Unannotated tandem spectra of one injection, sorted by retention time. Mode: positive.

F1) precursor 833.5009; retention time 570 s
135.0056,"22"
146.9913,"24"
183.1296,"28"
184.0742,"96"
226.9520,"51"
265.0662,"20"
413.2668,"21"
416.3015,"22"
430.9200,"27"
437.8968,"18"
439.5142,"21"
441.3027,"39"
472.9157,"18"
494.1965,"27"
556.8876,"20"
557.7239,"21"
561.5421,"22"
638.4583,"35"
639.4659,"23"
668.5275,"18"
697.5292,"87"
698.5297,"100"
699.5256,"37"
699.5624,"23"
725.7708,"22"
773.5118,"21"
824.7600,"18"
831.5721,"44"

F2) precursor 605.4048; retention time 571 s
90.9823,"8"
129.9889,"8"
151.0851,"11"
200.9529,"14"
208.0728,"6"
215.0692,"6"
225.0810,"10"
226.9572,"12"
230.9280,"7"
265.1440,"7"
271.0157,"7"
276.9385,"7"
281.1406,"8"
308.1484,"7"
308.9070,"7"
321.1329,"8"
336.1247,"9"
460.8495,"8"
464.6769,"8"
468.3435,"10"
493.2760,"20"
521.3392,"7"
545.3795,"7"
545.4341,"7"
550.3553,"8"
574.8723,"9"
603.4400,"7"
605.4066,"100"

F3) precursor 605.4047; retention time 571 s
164.1116,"11"
179.0774,"11"
198.0960,"13"
200.9536,"22"
207.0645,"13"
215.0897,"12"
225.0793,"52"
226.9516,"18"
237.1480,"11"
243.9415,"11"
247.0942,"13"
251.1368,"12"
268.9425,"12"
299.1528,"10"
310.9391,"11"
313.2772,"13"
329.2459,"15"
336.9300,"14"
382.1398,"11"
412.2791,"14"
435.2687,"10"
489.3250,"10"
493.2824,"48"
494.2790,"19"
545.3752,"30"
546.3987,"15"
603.5851,"14"
605.4074,"100"

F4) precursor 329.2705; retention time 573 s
104.1090,"42"
125.0004,"27"
135.0010,"29"
184.0728,"100"
236.2350,"32"
240.2782,"27"
261.1247,"20"
264.2664,"37"
286.3123,"32"
289.1522,"57"
301.2113,"13"
327.3384,"23"
327.3852,"24"

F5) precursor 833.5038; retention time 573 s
184.0736,"45"
211.1009,"18"
226.9537,"22"
227.0911,"25"
331.2097,"15"
336.9206,"15"
362.9317,"18"
404.9133,"17"
413.2574,"25"
422.9507,"18"
561.1696,"18"
566.8885,"15"
638.4268,"19"
638.4593,"81"
639.4641,"35"
648.5236,"16"
649.5194,"17"
675.9889,"17"
697.5306,"100"
698.2745,"17"
698.5325,"54"
699.5297,"34"
701.5546,"17"
764.5645,"18"
765.5696,"16"
773.5362,"16"
796.4921,"16"
831.4836,"19"

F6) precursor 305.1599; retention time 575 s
91.0526,"66"
185.1117,"40"
212.2433,"29"
257.9890,"29"
305.1608,"100"

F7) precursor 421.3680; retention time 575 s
131.0872,"17"
145.0697,"37"
149.0154,"27"
156.0346,"33"
214.0256,"30"
216.0305,"26"
218.9450,"27"
222.9071,"36"
240.9190,"100"
242.9075,"22"
254.9071,"22"
261.1504,"31"
262.9029,"11"
281.9086,"18"
282.9254,"28"
287.1252,"30"
291.1523,"29"
312.8933,"28"
321.1460,"26"
348.9086,"20"
353.2865,"26"
355.2794,"27"
373.2134,"12"
419.2852,"17"

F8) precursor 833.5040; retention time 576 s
135.0056,"35"
184.0732,"100"
185.0711,"28"
208.0096,"24"
226.9478,"38"
227.9556,"27"
270.9764,"27"
308.9070,"31"
350.2705,"25"
354.8969,"42"
362.9276,"32"
387.1593,"35"
422.8921,"36"
424.8930,"28"
430.9117,"30"
438.3759,"25"
514.4460,"27"
515.4621,"36"
566.9075,"25"
638.4478,"74"
638.5004,"44"
653.8866,"28"
697.5272,"91"
698.5310,"76"
765.5641,"27"
768.5405,"24"
830.5634,"56"
831.2024,"26"

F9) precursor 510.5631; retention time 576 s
125.1139,"10"
200.9493,"13"
209.0730,"16"
219.1806,"11"
226.9591,"12"
239.9667,"12"
240.9666,"15"
254.2804,"33"
255.2885,"14"
258.2811,"16"
274.1866,"16"
282.2730,"11"
282.3141,"13"
286.3535,"14"
290.7856,"12"
290.8909,"12"
298.9188,"11"
308.9035,"16"
310.2061,"12"
312.8828,"11"
357.1424,"14"
396.2381,"15"
441.3017,"12"
472.1111,"11"
480.8297,"11"
492.5476,"28"
508.3298,"14"
510.5620,"100"

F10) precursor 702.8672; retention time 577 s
124.9980,"17"
134.9978,"11"
158.9643,"9"
184.0738,"89"
185.0754,"17"
186.0823,"12"
226.9525,"100"
227.9578,"22"
265.9612,"8"
274.1404,"8"
294.9410,"18"
302.3003,"10"
303.9288,"9"
311.2549,"9"
362.9307,"21"
363.9406,"9"
430.9189,"8"
499.3064,"8"
501.8712,"9"
516.4702,"16"
522.8944,"10"
530.8429,"9"
551.7989,"9"
566.1449,"8"
569.3552,"10"
573.5227,"8"
668.9752,"9"
700.4824,"17"

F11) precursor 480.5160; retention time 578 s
158.9643,"8"
162.9358,"8"
201.0057,"4"
221.1147,"6"
228.2261,"14"
230.9261,"11"
240.9172,"5"
256.2638,"23"
264.2664,"9"
266.0975,"7"
266.2859,"5"
284.2927,"8"
288.9965,"7"
293.9640,"5"
299.2010,"6"
300.8798,"6"
301.1319,"9"
326.9208,"6"
340.3007,"10"
340.3558,"7"
390.8568,"8"
415.0599,"3"
441.2808,"4"
472.8075,"3"
480.5139,"100"

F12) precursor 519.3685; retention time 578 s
135.0007,"15"
158.9618,"32"
200.9521,"15"
244.9870,"10"
250.1915,"9"
272.9916,"13"
284.1250,"12"
295.0330,"13"
295.1287,"12"
297.7054,"13"
309.1064,"16"
315.1964,"17"
348.2732,"7"
374.0135,"10"
375.2655,"12"
381.2871,"15"
381.4048,"10"
382.3110,"8"
383.3039,"12"
384.7469,"8"
407.2458,"41"
408.2398,"17"
424.8929,"10"
452.2555,"10"
459.2317,"14"
500.3075,"9"
517.3896,"13"
519.3696,"100"

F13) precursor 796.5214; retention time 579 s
146.9792,"11"
184.0752,"100"
185.0778,"20"
185.1334,"10"
185.9901,"11"
195.0101,"10"
200.9541,"14"
216.9240,"10"
255.9472,"10"
269.2200,"9"
293.1320,"10"
294.9339,"9"
371.1593,"11"
520.2401,"9"
532.5454,"11"
534.8764,"11"
560.3919,"10"
565.8466,"11"
629.2678,"10"
647.9409,"11"
702.8678,"10"
721.4570,"10"
725.5599,"12"
727.5713,"13"
756.5015,"18"
767.5919,"11"
793.5751,"15"
796.5200,"46"

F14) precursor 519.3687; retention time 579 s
109.0999,"11"
158.9626,"8"
181.0858,"9"
200.9549,"9"
215.0955,"11"
239.1966,"8"
241.9191,"9"
252.9757,"8"
285.1256,"8"
315.2281,"8"
340.8773,"11"
344.8462,"8"
363.2120,"8"
382.2915,"7"
383.8886,"7"
407.2433,"27"
408.2466,"29"
409.2620,"14"
449.3695,"10"
452.8355,"8"
459.4236,"8"
463.3180,"12"
499.8224,"8"
501.2516,"9"
517.3666,"9"
517.4657,"8"
517.5291,"12"
519.3690,"100"

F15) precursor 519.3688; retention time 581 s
107.9720,"27"
140.9595,"53"
150.1253,"29"
167.0772,"29"
205.0893,"21"
232.0877,"20"
246.9784,"24"
270.3183,"27"
292.8901,"25"
301.1388,"26"
315.1752,"31"
315.2352,"32"
322.8423,"22"
322.8673,"23"
334.8634,"23"
337.1982,"23"
350.2854,"27"
377.1840,"31"
383.1793,"21"
386.1809,"29"
407.2370,"19"
408.2389,"26"
461.3538,"30"
480.5010,"25"
514.4640,"21"
516.3546,"27"
517.3712,"26"
519.3763,"100"

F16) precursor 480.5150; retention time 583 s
140.9619,"6"
162.9079,"2"
164.9361,"5"
200.9578,"4"
202.9261,"5"
213.1240,"5"
230.9310,"7"
256.2619,"9"
266.0910,"6"
280.9037,"4"
284.3062,"5"
312.3304,"6"
314.0773,"3"
346.8855,"8"
347.0078,"10"
347.8685,"7"
366.3745,"5"
371.1785,"3"
393.2133,"2"
420.8128,"4"
422.8197,"5"
433.7960,"6"
435.8004,"1"
437.3556,"5"
480.5174,"100"

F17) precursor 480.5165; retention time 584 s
134.9987,"7"
140.1408,"8"
196.9799,"4"
198.1380,"10"
209.0816,"8"
216.9248,"7"
227.0941,"6"
243.1216,"5"
256.2593,"10"
273.9098,"6"
313.0835,"7"
322.8677,"6"
333.2120,"6"
346.2594,"3"
350.9636,"5"
413.2760,"7"
441.3101,"5"
442.3224,"3"
444.8373,"3"
454.1409,"7"
458.3110,"9"
478.2845,"6"
478.4542,"4"
480.5168,"100"

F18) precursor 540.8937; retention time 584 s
129.9869,"17"
135.0014,"69"
150.1326,"20"
158.9634,"42"
190.9214,"9"
199.1506,"10"
200.9513,"100"
225.1160,"13"
226.9501,"13"
238.1113,"12"
244.9496,"12"
270.9764,"10"
300.8971,"14"
315.0091,"17"
360.8982,"12"
368.2167,"11"
406.3322,"15"
415.3194,"9"
425.2253,"10"
467.8527,"15"
470.3139,"13"
473.4265,"14"
485.3701,"16"
502.5025,"34"
503.4953,"9"
506.8501,"11"
531.8154,"10"
537.6093,"12"

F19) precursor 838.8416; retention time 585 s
157.1254,"31"
176.1493,"22"
176.9770,"25"
184.0739,"21"
226.9536,"50"
234.8976,"24"
262.0453,"24"
294.9441,"34"
357.1649,"25"
362.9310,"66"
382.3032,"27"
390.8450,"24"
423.3308,"30"
430.9198,"100"
431.9210,"21"
437.3639,"31"
544.8644,"24"
566.8901,"23"
567.9125,"27"
598.0046,"26"
631.7814,"20"
653.5660,"28"
692.8368,"26"
721.4778,"24"
751.4723,"20"
768.4774,"31"
780.5230,"26"
810.6239,"22"

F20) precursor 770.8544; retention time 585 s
120.9661,"13"
158.9674,"15"
164.0105,"25"
184.0751,"100"
185.0792,"13"
216.9178,"16"
226.9520,"56"
227.9586,"19"
294.9431,"45"
297.1391,"15"
336.9279,"18"
362.9313,"31"
363.9308,"11"
430.9106,"31"
463.2248,"12"
563.9545,"12"
627.5715,"12"
633.4483,"12"
633.5284,"34"
638.4838,"12"
698.5355,"17"
729.4933,"16"
730.4761,"27"
731.5027,"23"
756.5107,"14"
759.5682,"11"
766.5170,"12"
768.5128,"18"

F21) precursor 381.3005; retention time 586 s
107.9668,"41"
128.9495,"39"
130.9687,"100"
150.1301,"41"
165.0435,"71"
175.0390,"42"
188.0503,"35"
193.0834,"72"
245.1366,"25"
247.0410,"38"
273.1626,"35"
315.2150,"46"
315.3200,"21"
315.8256,"9"
332.1702,"38"
335.8584,"32"
340.3521,"41"
342.2193,"32"
343.2220,"27"

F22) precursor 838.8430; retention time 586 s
184.0728,"64"
185.0792,"19"
200.9516,"24"
216.9148,"20"
226.9537,"100"
242.9168,"19"
294.9405,"21"
302.2103,"17"
308.9000,"19"
336.9242,"21"
362.9356,"37"
430.9184,"68"
431.9120,"17"
434.3225,"19"
434.9408,"22"
498.8984,"19"
502.8882,"23"
658.7505,"25"
668.8105,"29"
670.8502,"19"
684.8295,"21"
699.5214,"34"
721.4826,"21"
771.5231,"18"
771.9539,"20"
791.5403,"18"
806.6002,"22"
836.6107,"36"

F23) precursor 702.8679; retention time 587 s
94.0643,"9"
149.1345,"10"
150.1302,"9"
158.9655,"24"
164.1549,"9"
184.0736,"89"
193.1912,"8"
215.0809,"8"
226.9547,"100"
228.9603,"9"
264.2762,"10"
265.2509,"8"
270.9731,"11"
279.2676,"15"
294.9388,"16"
337.2772,"17"
338.2751,"11"
339.2927,"41"
340.2986,"12"
341.3000,"9"
362.9333,"29"
364.2754,"9"
366.2653,"11"
430.9105,"19"
502.5045,"9"
562.5281,"9"
563.5490,"8"
700.4692,"9"

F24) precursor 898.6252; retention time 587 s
135.0079,"42"
150.1277,"41"
226.9553,"55"
338.9767,"37"
362.9200,"30"
378.9086,"29"
381.2999,"53"
422.2593,"33"
498.8973,"30"
500.4366,"30"
510.5488,"35"
626.8538,"34"
692.8368,"29"
697.5297,"96"
698.8162,"29"
709.7808,"29"
730.8248,"35"
743.5499,"35"
758.6525,"34"
761.5661,"30"
764.7108,"36"
767.8124,"29"
778.2204,"31"
819.7722,"32"
832.5608,"35"
833.5623,"35"
896.5848,"35"
898.6201,"100"

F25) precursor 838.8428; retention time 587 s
134.9987,"12"
158.9618,"28"
184.0795,"32"
202.9942,"13"
226.9510,"68"
227.9556,"15"
290.1514,"14"
294.9373,"27"
362.9287,"54"
430.9181,"100"
431.9327,"27"
434.7540,"14"
445.2781,"15"
498.9024,"14"
567.8841,"14"
581.7977,"15"
611.7288,"12"
631.2513,"14"
634.8716,"12"
639.6192,"21"
644.2885,"14"
653.5457,"12"
754.5469,"14"
766.5666,"19"
770.4983,"14"
777.7042,"14"
781.5529,"21"
837.2322,"18"

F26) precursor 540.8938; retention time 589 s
123.1162,"19"
129.9934,"15"
135.0050,"43"
146.9841,"20"
158.9643,"14"
198.9569,"20"
200.9534,"100"
206.9175,"17"
226.9563,"17"
228.9513,"19"
248.0304,"15"
265.9742,"19"
267.0724,"16"
271.0026,"15"
271.3205,"16"
294.9441,"14"
322.3454,"17"
326.9136,"15"
339.0353,"18"
363.3106,"19"
363.3864,"14"
382.3149,"19"
391.3370,"16"
427.8023,"14"
475.2600,"15"
475.4032,"19"
537.6095,"15"
539.2487,"15"

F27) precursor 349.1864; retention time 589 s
107.9658,"68"
144.9499,"56"
184.0746,"100"
345.1308,"70"

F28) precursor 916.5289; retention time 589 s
137.0995,"29"
158.9638,"19"
226.9590,"32"
262.2418,"19"
264.1565,"19"
326.0542,"27"
329.0582,"18"
420.9026,"18"
422.8647,"22"
441.2306,"19"
469.9126,"20"
577.9159,"22"
582.8735,"20"
598.5255,"29"
697.5279,"25"
712.7849,"21"
715.9285,"27"
721.4855,"24"
722.4666,"19"
746.7715,"21"
760.8248,"19"
780.5561,"100"
781.5422,"62"
781.5894,"36"
782.5593,"30"
837.2437,"36"
912.6114,"20"
913.6337,"21"

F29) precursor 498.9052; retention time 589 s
110.0958,"16"
127.1479,"13"
158.9649,"100"
161.0462,"9"
196.1680,"8"
226.9502,"70"
227.9706,"14"
239.1196,"10"
257.1393,"10"
272.9226,"8"
273.8143,"8"
298.9291,"10"
300.8901,"30"
305.1617,"11"
340.8773,"7"
355.3281,"11"
362.9124,"8"
366.9156,"14"
367.2130,"13"
417.3660,"11"
436.2408,"8"
454.2935,"9"
456.3192,"8"
460.2003,"9"
470.8405,"10"
481.2661,"11"
496.5426,"53"
497.2495,"9"

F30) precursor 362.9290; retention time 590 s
90.9747,"84"
149.1320,"85"
158.9644,"89"
159.9671,"50"
161.0134,"73"
201.8701,"21"
226.9495,"94"
227.9616,"100"
301.1595,"71"
361.2184,"85"

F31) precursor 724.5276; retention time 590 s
131.0894,"7"
150.1009,"6"
158.9615,"5"
158.9752,"7"
164.0123,"19"
226.9522,"15"
227.1840,"7"
265.9709,"6"
269.2307,"6"
337.2728,"9"
364.2140,"7"
364.2622,"7"
365.1223,"6"
383.3039,"5"
393.2922,"7"
526.8383,"6"
583.5072,"6"
585.5305,"18"
586.5336,"6"
637.7482,"5"
639.2770,"7"
655.3174,"6"
666.4890,"8"
682.4844,"5"
685.4420,"14"
720.1842,"6"
722.5552,"100"
724.5311,"36"

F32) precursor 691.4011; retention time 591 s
132.9921,"12"
135.0010,"12"
158.9656,"12"
173.0750,"11"
200.9549,"13"
205.0551,"14"
206.1938,"15"
212.1228,"14"
216.9305,"14"
218.9243,"13"
226.9441,"14"
265.9677,"13"
300.8832,"13"
331.8946,"12"
336.9315,"11"
353.9302,"16"
404.9122,"17"
409.3667,"15"
466.9018,"12"
467.5471,"14"
472.7945,"12"
486.9542,"14"
489.4299,"14"
526.2491,"12"
565.7992,"12"
572.5937,"12"
689.5534,"15"
691.4010,"100"

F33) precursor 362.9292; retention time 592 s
126.9796,"29"
158.9653,"100"
190.1302,"19"
206.1167,"14"
226.9406,"40"
227.0341,"20"
230.0668,"24"
232.0604,"19"
232.0816,"24"
300.8867,"20"
303.1625,"24"
361.2234,"21"

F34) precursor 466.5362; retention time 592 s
130.9641,"2"
132.9990,"2"
135.0006,"3"
142.9561,"3"
146.0999,"1"
158.9718,"3"
163.0654,"3"
210.0900,"3"
214.2557,"3"
224.0542,"2"
240.2725,"3"
242.2858,"9"
243.1154,"1"
243.2612,"2"
243.3047,"3"
262.9029,"1"
270.3216,"3"
271.3205,"4"
286.8488,"2"
300.8936,"3"
323.6796,"2"
330.8802,"2"
347.1821,"1"
430.8538,"1"
464.0636,"1"
466.5386,"100"

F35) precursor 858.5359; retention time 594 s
90.9766,"33"
200.9493,"40"
226.9515,"92"
311.9225,"35"
378.9020,"44"
380.9813,"40"
394.9002,"32"
398.8888,"39"
413.2704,"46"
414.2780,"32"
420.8781,"32"
449.9138,"38"
466.5358,"52"
469.3648,"64"
472.9070,"36"
541.8120,"38"
584.9340,"33"
598.8127,"32"
656.7906,"35"
722.5599,"100"
723.5668,"36"
724.5806,"38"
725.6100,"33"
756.4451,"39"
782.5568,"32"
793.5180,"32"
797.4841,"42"
806.4137,"33"

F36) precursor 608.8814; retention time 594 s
130.1614,"19"
132.9852,"23"
135.0043,"33"
153.0484,"17"
159.9721,"19"
174.9548,"20"
200.9522,"100"
221.1207,"23"
226.9471,"17"
232.9192,"24"
241.0964,"25"
252.8744,"23"
265.9612,"16"
269.9519,"16"
270.9884,"27"
282.3189,"17"
283.3250,"23"
336.9345,"26"
420.8667,"20"
446.9006,"17"
447.8857,"18"
481.4102,"18"
511.5881,"17"
522.7988,"19"
529.8666,"19"
541.2655,"17"
544.8784,"16"
605.4053,"22"

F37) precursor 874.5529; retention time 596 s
226.9554,"39"
378.9408,"23"
379.2120,"40"
394.2953,"24"
417.8744,"32"
423.0612,"24"
430.9489,"31"
447.9194,"25"
469.9384,"55"
472.8984,"25"
498.9462,"30"
537.9139,"25"
646.8572,"25"
655.7658,"31"
670.7883,"26"
717.7828,"36"
727.7452,"24"
737.2628,"26"
739.8480,"27"
747.4855,"32"
748.4801,"31"
770.4893,"27"
777.8540,"26"
804.5561,"33"
806.5746,"100"
807.5805,"38"
808.5910,"30"
872.6275,"38"

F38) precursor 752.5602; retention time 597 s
91.0545,"10"
97.0681,"12"
98.9814,"10"
121.1040,"12"
124.9381,"11"
158.9657,"13"
175.1534,"17"
199.1281,"12"
203.1814,"14"
285.2231,"13"
301.2320,"12"
361.2746,"100"
362.2771,"14"
364.2758,"11"
390.2787,"11"
392.2917,"31"
463.8836,"10"
571.4656,"14"
598.8663,"11"
609.5131,"16"
611.5388,"24"
612.5372,"14"
695.4833,"14"
705.4925,"10"
707.4788,"22"
708.4928,"12"
712.3853,"13"
750.5574,"11"

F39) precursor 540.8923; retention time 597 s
123.0390,"17"
129.9910,"27"
132.9898,"12"
133.9901,"13"
135.0027,"36"
136.0041,"24"
161.0210,"15"
191.1111,"15"
200.9544,"100"
236.2386,"21"
242.9354,"14"
270.9829,"17"
271.9798,"18"
299.2423,"7"
320.9605,"13"
335.1767,"18"
354.9606,"17"
358.1661,"14"
358.8519,"14"
360.3200,"15"
446.8922,"18"
471.2336,"15"
499.3019,"20"
502.5053,"19"
536.6268,"13"
537.6093,"11"
538.5744,"10"
539.2302,"15"

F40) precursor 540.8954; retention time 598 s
129.9865,"10"
135.0033,"19"
139.0615,"13"
158.9618,"23"
163.1467,"7"
200.9534,"100"
202.9618,"13"
226.9516,"9"
265.9612,"7"
283.1229,"7"
283.3305,"9"
320.1766,"7"
322.3418,"8"
334.8524,"8"
336.3546,"7"
338.8704,"8"
340.1318,"8"
359.8857,"11"
381.3478,"8"
422.1693,"12"
451.2192,"7"
471.3503,"9"
491.1926,"7"
497.3471,"7"
520.7894,"6"
537.6160,"9"
538.5999,"8"
539.3041,"8"

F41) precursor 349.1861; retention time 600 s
144.9355,"17"
163.0730,"28"
164.9336,"31"
199.1366,"20"
220.1126,"44"
256.2689,"8"
332.2972,"32"
338.0356,"19"
349.1858,"100"

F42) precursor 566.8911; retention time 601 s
90.9804,"6"
140.9595,"6"
158.9656,"26"
184.0788,"5"
223.1228,"7"
226.9531,"100"
227.9547,"8"
240.2720,"6"
281.3008,"5"
294.9407,"4"
299.3146,"6"
300.0002,"8"
309.3199,"11"
310.3109,"6"
311.3127,"6"
327.3384,"5"
362.9283,"6"
390.8677,"6"
406.3723,"7"
417.3660,"4"
468.5287,"4"
499.3108,"4"
502.8882,"4"
512.7861,"5"
521.8209,"6"
548.2795,"5"
564.6129,"9"
565.3685,"7"

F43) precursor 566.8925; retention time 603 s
158.9646,"44"
159.9645,"10"
165.0921,"7"
174.9416,"9"
212.1112,"7"
222.9622,"6"
226.9532,"100"
226.9861,"8"
227.9496,"6"
237.8656,"7"
253.1435,"7"
281.2941,"9"
282.2796,"6"
294.9392,"18"
297.0979,"7"
335.8875,"6"
358.0117,"7"
362.8252,"8"
376.3650,"7"
407.3438,"6"
460.4223,"8"
464.5182,"6"
489.4783,"6"
532.8761,"7"
564.6188,"7"
565.3290,"7"
565.3466,"11"
565.3780,"22"

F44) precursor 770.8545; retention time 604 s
108.0816,"19"
120.9704,"16"
146.0085,"14"
158.9625,"24"
164.0085,"44"
167.9788,"17"
184.0774,"52"
226.9522,"100"
227.9496,"17"
227.9804,"14"
294.9412,"27"
307.2966,"15"
315.9954,"15"
362.9319,"52"
377.0603,"13"
430.9140,"60"
498.3240,"15"
498.9137,"15"
590.7654,"15"
590.8428,"14"
628.5380,"14"
630.5553,"20"
637.8235,"24"
664.8071,"18"
688.8508,"14"
729.4968,"24"
731.5045,"31"
768.4688,"15"

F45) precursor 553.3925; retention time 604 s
141.9584,"9"
145.9604,"9"
163.0679,"13"
200.9521,"10"
226.9576,"11"
263.2002,"23"
265.9644,"8"
270.2838,"12"
279.0223,"10"
313.1825,"100"
315.1751,"8"
316.9406,"8"
325.2066,"10"
354.3421,"8"
362.9124,"11"
368.8700,"9"
390.8529,"8"
422.8320,"10"
483.3422,"10"
491.4705,"8"
504.5408,"8"
514.4504,"9"
521.2936,"13"
548.5079,"8"
550.6319,"38"
551.3697,"12"
551.6459,"21"
553.3921,"26"

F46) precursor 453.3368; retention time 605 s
135.0010,"11"
150.1277,"11"
178.9975,"8"
186.1692,"7"
187.0368,"100"
188.0421,"15"
188.9821,"5"
197.1196,"6"
205.0409,"10"
247.1317,"10"
295.0261,"8"
302.2103,"7"
331.1300,"11"
371.1516,"8"
377.2303,"10"
385.1850,"9"
413.2759,"18"
420.2292,"12"
450.2727,"8"
451.2065,"10"
451.3410,"11"
453.3311,"2"

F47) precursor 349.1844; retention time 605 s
142.9513,"36"
184.0869,"10"
256.2561,"26"
287.1185,"21"
347.1747,"24"
347.3379,"27"
349.1839,"100"

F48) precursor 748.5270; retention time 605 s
124.0211,"25"
164.0058,"44"
164.0402,"34"
184.0764,"22"
200.9530,"22"
226.9573,"34"
270.9783,"25"
307.2861,"24"
361.2753,"76"
363.2764,"32"
387.2791,"31"
458.8351,"25"
482.2752,"22"
494.3292,"26"
500.8506,"23"
524.8211,"25"
537.8585,"25"
585.5190,"33"
586.5212,"33"
609.5356,"25"
614.4390,"27"
667.2365,"30"
704.4694,"35"
705.4896,"37"
707.4908,"36"
745.4952,"23"
746.5082,"100"
748.5302,"47"

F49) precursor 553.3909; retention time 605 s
167.9968,"44"
184.8897,"33"
198.0680,"33"
200.9606,"64"
216.9252,"31"
226.9480,"35"
227.1690,"33"
230.9279,"42"
240.9141,"35"
254.2783,"38"
260.7293,"28"
293.1354,"41"
313.1833,"96"
315.1964,"33"
316.1971,"34"
318.1961,"32"
322.8530,"30"
364.2519,"37"
421.2579,"32"
424.3106,"34"
425.2101,"41"
449.2724,"37"
489.4827,"36"
493.5773,"48"
517.4929,"42"
550.6295,"95"
551.3503,"49"
551.6298,"100"

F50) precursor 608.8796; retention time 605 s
135.0040,"17"
158.9643,"22"
161.0159,"17"
181.0804,"16"
197.9783,"12"
200.9539,"100"
201.9582,"13"
202.9554,"13"
203.1587,"15"
211.0980,"12"
226.9500,"30"
255.0914,"11"
268.9686,"14"
270.9763,"28"
282.3216,"15"
295.2244,"13"
337.9295,"14"
384.8796,"16"
402.8575,"12"
435.2562,"12"
466.8760,"13"
482.5375,"12"
520.5909,"14"
576.9020,"13"
606.4733,"13"
606.6938,"13"
606.8900,"13"
607.3666,"13"

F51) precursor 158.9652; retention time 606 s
117.0431,"45"
120.0790,"38"
127.8332,"5"
130.0570,"43"
131.0621,"57"
143.0727,"34"
145.0781,"100"
146.0566,"44"
146.0863,"53"

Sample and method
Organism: Homo sapiens
MS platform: maXis
Study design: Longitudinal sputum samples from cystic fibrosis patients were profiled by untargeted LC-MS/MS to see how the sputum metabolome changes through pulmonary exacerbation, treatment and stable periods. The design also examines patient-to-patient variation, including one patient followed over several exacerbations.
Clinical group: cystic fibrosis
Material: sputum
Extract: ethyl acetate then methanol
Method: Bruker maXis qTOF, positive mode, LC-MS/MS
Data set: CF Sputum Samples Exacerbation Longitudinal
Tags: cystic fibrosis, sputum
